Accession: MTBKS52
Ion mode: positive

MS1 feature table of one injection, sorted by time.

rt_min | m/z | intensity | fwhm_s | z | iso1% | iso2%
17.28 | 640.534 | 2.2e1 | 10 | - | - | -
17.28 | 509.461 | 1.8e1 | 4 | - | - | -
17.29 | 644.570 | 5.3e1 | 10 | - | - | -
17.29 | 532.450 | 2.6e1 | 6 | - | - | -
17.29 | 529.409 | 2.0e1 | 5 | - | - | -
17.29 | 452.378 | 1.5e1 | 5 | - | - | -
17.30 | 552.512 | 6.5e1 | 14 | - | - | -
17.30 | 660.591 | 4.7e1 | 3 | - | - | -
17.30 | 597.582 | 3.3e1 | 7 | - | - | -
17.30 | 673.583 | 1.9e1 | 4 | - | - | -
17.31 | 624.595 | 6.5e1 | 18 | - | - | -
17.31 | 609.585 | 4.2e1 | 6 | - | - | -
17.31 | 666.633 | 3.7e1 | 4 | - | - | -
17.31 | 663.629 | 3.5e1 | 4 | - | - | -
17.31 | 617.538 | 3.1e1 | 5 | - | - | -
17.31 | 433.302 | 1.6e1 | 5 | - | - | -
17.32 | 576.517 | 5.9e1 | 7 | - | - | -
17.32 | 635.586 | 4.0e1 | 5 | - | - | -
17.32 | 574.493 | 3.8e1 | 10 | - | - | -
17.32 | 567.525 | 3.3e1 | 6 | - | - | -
17.32 | 677.629 | 2.9e1 | 6 | - | - | -
17.33 | 602.521 | 5.2e1 | 11 | - | - | -
17.33 | 692.651 | 2.9e1 | 3 | - | - | -
17.33 | 577.512 | 2.8e1 | 4 | - | - | -
17.33 | 603.513 | 1.9e1 | 3 | - | - | -
17.33 | 513.491 | 1.5e1 | 4 | - | - | -
17.34 | 638.611 | 5.5e1 | 10 | - | - | -
17.34 | 644.552 | 5.4e1 | 5 | - | - | -
17.34 | 413.254 | 5.0e1 | 5 | - | - | -
17.34 | 649.598 | 3.6e1 | 8 | - | - | -
17.34 | 304.961 | 3.1e1 | 7 | - | - | -
17.34 | 702.814 | 1.5e1 | 4 | - | - | -
17.34 | 455.282 | 3.4e1 | 9 | - | - | -
17.34 | 591.531 | 3.0e1 | 4 | - | - | -
17.34 | 684.597 | 2.9e1 | 6 | - | - | -
17.34 | 541.508 | 2.7e1 | 4 | - | - | -
17.34 | 625.609 | 2.5e1 | 11 | - | - | -
17.34 | 605.852 | 2.3e1 | 5 | - | - | -
17.34 | 492.431 | 1.9e1 | 6 | - | - | -
17.34 | 710.578 | 1.6e1 | 5 | - | - | -
